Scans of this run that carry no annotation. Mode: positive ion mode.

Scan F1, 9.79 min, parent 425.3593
mz_values = np.array([80.9485, 90.9796, 95.0863, 97.0991, 104.0799, 109.0662, 117.0641, 135.1298, 135.9676, 137.0964, 137.1311, 147.0822, 147.9852, 172.0994, 173.0133, 237.1097, 249.2162, 265.2149, 273.2546, 283.1644, 287.2128, 296.1239, 305.2788, 315.1692, 335.1608, 382.2089, 423.2469, 425.3587])
intensity_values = np.array([10, 9, 10, 6, 7, 9, 7, 7, 6, 9, 9, 6, 9, 10, 6, 7, 6, 6, 7, 7, 6, 7, 7, 7, 7, 7, 11, 100])

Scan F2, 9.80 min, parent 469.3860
mz_values = np.array([83.0871, 107.0844, 123.1141, 132.9871, 147.0075, 151.1064, 158.0770, 169.0981, 172.1001, 173.0787, 184.9029, 190.2338, 240.0849, 268.1168, 287.2061, 287.2364, 301.1718, 322.2629, 360.8921, 401.2391, 403.2865, 411.3622, 421.3765, 423.3783, 452.1168, 456.3873, 466.5300, 469.3841])
intensity_values = np.array([14, 10, 10, 11, 8, 9, 9, 9, 22, 10, 10, 8, 9, 10, 9, 9, 11, 9, 8, 10, 10, 9, 10, 10, 9, 11, 11, 100])

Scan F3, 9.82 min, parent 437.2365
mz_values = np.array([95.0844, 100.0814, 109.1007, 112.0782, 112.1182, 126.0539, 149.0221, 149.0939, 157.0677, 162.9995, 165.1280, 175.0404, 183.1508, 186.1093, 190.9016, 199.0271, 268.1113, 283.1678, 296.2779, 344.7743, 389.2949, 394.4037, 418.1512, 419.3862, 420.4101, 434.3363, 435.2243, 437.2336])
intensity_values = np.array([6, 6, 5, 6, 5, 5, 5, 5, 5, 6, 6, 5, 6, 11, 6, 5, 5, 5, 6, 6, 6, 7, 6, 5, 7, 5, 10, 100])

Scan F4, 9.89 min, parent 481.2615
mz_values = np.array([90.0605, 97.0952, 108.0886, 109.1114, 162.9081, 163.1543, 170.1154, 172.0990, 189.1606, 196.1184, 201.1640, 255.1062, 271.0542, 277.1821, 277.2914, 305.0531, 311.0188, 312.1205, 316.0874, 322.2737, 343.2187, 369.3813, 373.1118, 409.2403, 418.2690, 450.2253, 479.2411, 481.2612])
intensity_values = np.array([5, 4, 5, 4, 4, 4, 4, 12, 5, 4, 5, 4, 5, 4, 5, 4, 5, 4, 4, 4, 7, 4, 4, 4, 4, 5, 6, 100])

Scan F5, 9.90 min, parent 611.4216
mz_values = np.array([117.0911, 141.0533, 158.9642, 162.9030, 163.1517, 173.1571, 174.0948, 177.1585, 184.1421, 184.8905, 192.1138, 217.1215, 244.8392, 249.1190, 252.8760, 254.1103, 275.1506, 277.0729, 277.1821, 296.1205, 340.7665, 399.9085, 443.8789, 447.3996, 498.3663, 525.2960, 605.6019, 611.4174])
intensity_values = np.array([10, 10, 8, 7, 8, 10, 6, 8, 7, 8, 9, 6, 7, 7, 8, 8, 8, 7, 7, 8, 7, 8, 7, 7, 7, 6, 7, 100])

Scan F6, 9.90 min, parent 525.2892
mz_values = np.array([87.0415, 137.1360, 148.9808, 161.1319, 175.1166, 183.1239, 183.1561, 195.0842, 232.9076, 251.1058, 272.8046, 286.0349, 293.1350, 295.1355, 299.1314, 307.2059, 313.1539, 326.9905, 357.0469, 410.3106, 422.3033, 448.3293, 481.3597, 495.8313, 523.3627, 523.4075, 523.5987, 525.2902])
intensity_values = np.array([8, 6, 6, 6, 6, 6, 6, 7, 6, 6, 6, 8, 6, 6, 7, 6, 8, 8, 6, 6, 7, 6, 6, 6, 12, 8, 7, 100])

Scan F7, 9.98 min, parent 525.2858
mz_values = np.array([90.9758, 91.0573, 123.1130, 143.0861, 145.1000, 158.0906, 172.1077, 190.9028, 207.2082, 217.0803, 261.1002, 265.2504, 284.8177, 301.1355, 341.1664, 359.2172, 391.1794, 422.0376, 439.8382, 445.3877, 467.2070, 477.4454, 482.3093, 485.3963, 510.1815, 522.6987, 523.2705, 525.2870])
intensity_values = np.array([8, 10, 6, 7, 7, 6, 10, 13, 6, 8, 6, 6, 6, 6, 6, 7, 6, 6, 11, 7, 6, 8, 6, 6, 6, 7, 8, 100])

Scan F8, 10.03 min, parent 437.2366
mz_values = np.array([81.0683, 95.0836, 97.1023, 100.0734, 101.0602, 107.9687, 139.0772, 158.1006, 172.1020, 186.1097, 192.1468, 194.0824, 199.1476, 203.9449, 213.0285, 242.9920, 247.2494, 268.1310, 285.8668, 315.8752, 333.3509, 344.2096, 358.3551, 370.2643, 389.2398, 394.3745, 435.2266, 437.2361])
intensity_values = np.array([5, 6, 7, 6, 7, 5, 7, 5, 5, 9, 5, 6, 5, 5, 6, 5, 5, 5, 6, 6, 9, 5, 7, 5, 5, 6, 5, 100])

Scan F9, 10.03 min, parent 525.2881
mz_values = np.array([137.1313, 158.9341, 167.0107, 172.0944, 184.8889, 186.1164, 190.8649, 190.9011, 192.1165, 200.1643, 206.1994, 208.1794, 211.1411, 224.0234, 224.9229, 225.0660, 257.2409, 281.0710, 289.0989, 290.0495, 331.1697, 357.2158, 359.2135, 380.1558, 383.3677, 500.4496, 523.2683, 525.2874])
intensity_values = np.array([5, 6, 9, 5, 10, 5, 7, 10, 6, 6, 6, 5, 5, 5, 5, 7, 5, 5, 7, 7, 7, 6, 5, 6, 5, 5, 14, 100])

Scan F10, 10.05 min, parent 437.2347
mz_values = np.array([81.0719, 82.0629, 103.9258, 107.1173, 114.0863, 125.1293, 149.0178, 153.0503, 172.0952, 184.8926, 186.1102, 217.1272, 220.1723, 259.2374, 271.1327, 289.1327, 290.2864, 293.1961, 319.1764, 319.2936, 327.0910, 381.7581, 383.3988, 391.2121, 420.4180, 435.2142, 435.2682, 437.2351])
intensity_values = np.array([5, 5, 5, 5, 4, 6, 4, 4, 11, 5, 11, 5, 5, 6, 6, 5, 4, 5, 6, 7, 4, 5, 4, 7, 4, 9, 5, 100])

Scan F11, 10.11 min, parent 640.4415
mz_values = np.array([107.9667, 137.0290, 154.8830, 168.9922, 172.0995, 225.0870, 233.1292, 270.8515, 290.1106, 306.9831, 308.2382, 330.1722, 331.2712, 335.1646, 359.0028, 363.2032, 391.0304, 429.2809, 461.2884, 503.3534, 513.3297, 545.3859, 593.4975, 612.7405, 633.5158, 638.3079, 638.4005, 640.4420])
intensity_values = np.array([9, 5, 6, 6, 5, 7, 6, 5, 6, 5, 5, 6, 5, 6, 6, 5, 5, 6, 5, 6, 7, 7, 5, 8, 6, 7, 7, 100])

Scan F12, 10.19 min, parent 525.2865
mz_values = np.array([94.0714, 101.0583, 105.0740, 109.0227, 163.1442, 190.8991, 221.0051, 234.1562, 254.1041, 268.3351, 278.2224, 292.0913, 295.1261, 343.2113, 357.2086, 383.7457, 383.9131, 428.2228, 441.3742, 450.6812, 463.2673, 468.2436, 477.2418, 522.9038, 523.2733, 523.3190, 523.6027, 525.2863])
intensity_values = np.array([7, 8, 7, 7, 7, 27, 7, 7, 7, 11, 7, 7, 9, 6, 6, 7, 11, 8, 9, 9, 7, 7, 7, 7, 8, 10, 8, 100])

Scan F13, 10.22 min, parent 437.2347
mz_values = np.array([97.1012, 113.0653, 154.1196, 171.1698, 176.1468, 184.9010, 186.1070, 191.9018, 197.0941, 211.0576, 211.1413, 233.0837, 233.1627, 235.1703, 268.1146, 279.1550, 285.1886, 297.9364, 319.1413, 331.1845, 357.2012, 363.3549, 371.1898, 391.2468, 392.2146, 419.3839, 435.3438, 437.2343])
intensity_values = np.array([7, 7, 7, 6, 8, 7, 8, 7, 6, 7, 6, 6, 6, 7, 10, 9, 8, 10, 7, 7, 6, 6, 6, 7, 7, 6, 11, 100])

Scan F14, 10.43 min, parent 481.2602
mz_values = np.array([85.0647, 90.9739, 95.0882, 123.1132, 149.0293, 155.1132, 170.9643, 184.0612, 237.2292, 245.2282, 251.1909, 252.1842, 253.2555, 267.1218, 274.1064, 303.1501, 316.1963, 355.2838, 372.9621, 377.2007, 395.4372, 397.3765, 435.2730, 467.3147, 469.9439, 478.4061, 479.2412, 481.2594])
intensity_values = np.array([10, 9, 9, 8, 7, 8, 8, 9, 7, 9, 8, 7, 8, 8, 8, 9, 7, 8, 9, 7, 8, 7, 8, 8, 9, 7, 11, 100])

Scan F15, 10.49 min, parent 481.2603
mz_values = np.array([80.9164, 87.0508, 90.9759, 91.9798, 95.0864, 106.9447, 116.0503, 148.9825, 172.0992, 177.0476, 203.1483, 205.1278, 211.0720, 218.9297, 221.0141, 226.0694, 245.0790, 245.1568, 254.1093, 310.0348, 315.1861, 326.2400, 329.2015, 345.2139, 387.2936, 393.1285, 440.3716, 481.2614])
intensity_values = np.array([9, 9, 7, 7, 7, 7, 7, 7, 17, 8, 7, 7, 7, 9, 7, 8, 7, 8, 10, 8, 8, 8, 7, 7, 8, 7, 9, 100])

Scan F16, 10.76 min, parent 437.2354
mz_values = np.array([87.0462, 93.0717, 100.0777, 149.1316, 152.9917, 155.1060, 157.1078, 165.1284, 167.1576, 172.1055, 177.1668, 181.1953, 186.1136, 189.9273, 200.1002, 241.0413, 242.1196, 266.1519, 268.1171, 281.1116, 286.0894, 357.1528, 357.2205, 371.1071, 402.2383, 407.8390, 435.2226, 437.2371])
intensity_values = np.array([15, 11, 15, 11, 12, 11, 12, 12, 13, 11, 10, 12, 22, 10, 11, 14, 11, 11, 23, 12, 12, 10, 11, 11, 12, 11, 30, 100])

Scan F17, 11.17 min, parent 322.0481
mz_values = np.array([108.0196, 153.9813, 172.0953, 183.0093, 185.0255, 186.1128, 199.9926, 201.0199, 202.0027, 203.0323, 215.0346, 215.9863, 218.0014, 227.9863, 230.0014, 233.0444, 245.9963, 248.0099, 251.1273, 257.9944, 260.0111, 261.0157, 278.0225, 290.0221, 291.0266, 308.0327, 309.0305, 322.0461])
intensity_values = np.array([6, 6, 9, 9, 7, 6, 6, 8, 6, 6, 15, 5, 7, 17, 12, 5, 25, 14, 6, 6, 78, 9, 94, 70, 8, 100, 11, 40])

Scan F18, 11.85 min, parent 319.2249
mz_values = np.array([127.9356, 140.0472, 149.9140, 153.9814, 164.9978, 172.0975, 183.0049, 184.0602, 184.9442, 184.9792, 186.0037, 186.1095, 197.9727, 201.0205, 215.0352, 227.9841, 230.9827, 231.0337, 245.9969, 248.0107, 260.0100, 260.9978, 276.0021, 278.0215, 278.0615, 290.0222, 290.2800, 308.0330])
intensity_values = np.array([7, 6, 7, 9, 6, 14, 12, 7, 7, 16, 16, 8, 10, 8, 21, 33, 9, 9, 33, 14, 88, 14, 7, 81, 10, 54, 6, 100])

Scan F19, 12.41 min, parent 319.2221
mz_values = np.array([120.9903, 135.9257, 138.9294, 158.0155, 158.0864, 171.0083, 172.0935, 182.9650, 183.0127, 186.0069, 201.0155, 208.1018, 213.0225, 215.0326, 215.9863, 216.0172, 220.1161, 227.9864, 229.9964, 233.0458, 245.9957, 248.0088, 260.0111, 260.9963, 278.0194, 290.0205, 308.0312, 317.1181])
intensity_values = np.array([7, 6, 6, 6, 7, 9, 19, 7, 9, 16, 9, 6, 9, 17, 10, 7, 7, 25, 14, 9, 20, 17, 63, 15, 87, 65, 100, 7])

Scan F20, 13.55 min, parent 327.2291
mz_values = np.array([115.9631, 116.9729, 117.9581, 118.9636, 130.9964, 154.1180, 171.0043, 182.9958, 188.9994, 190.0404, 191.0282, 192.8740, 203.8922, 212.8790, 213.0182, 230.8610, 233.9046, 235.8990, 238.8805, 240.8808, 243.9084, 244.8904, 246.8779, 259.1280, 261.8910, 263.8902, 325.2163, 327.2318])
intensity_values = np.array([22, 46, 24, 19, 19, 16, 20, 16, 17, 18, 16, 23, 17, 19, 31, 15, 27, 25, 34, 18, 17, 16, 21, 24, 16, 17, 22, 100])

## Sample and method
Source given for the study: environmental samples
MS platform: maXis
Preparation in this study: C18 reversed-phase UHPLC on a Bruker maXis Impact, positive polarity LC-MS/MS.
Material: bacterial isolate
Setting: cave
Data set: Cave Bacteria Metabolic Profiling
Repository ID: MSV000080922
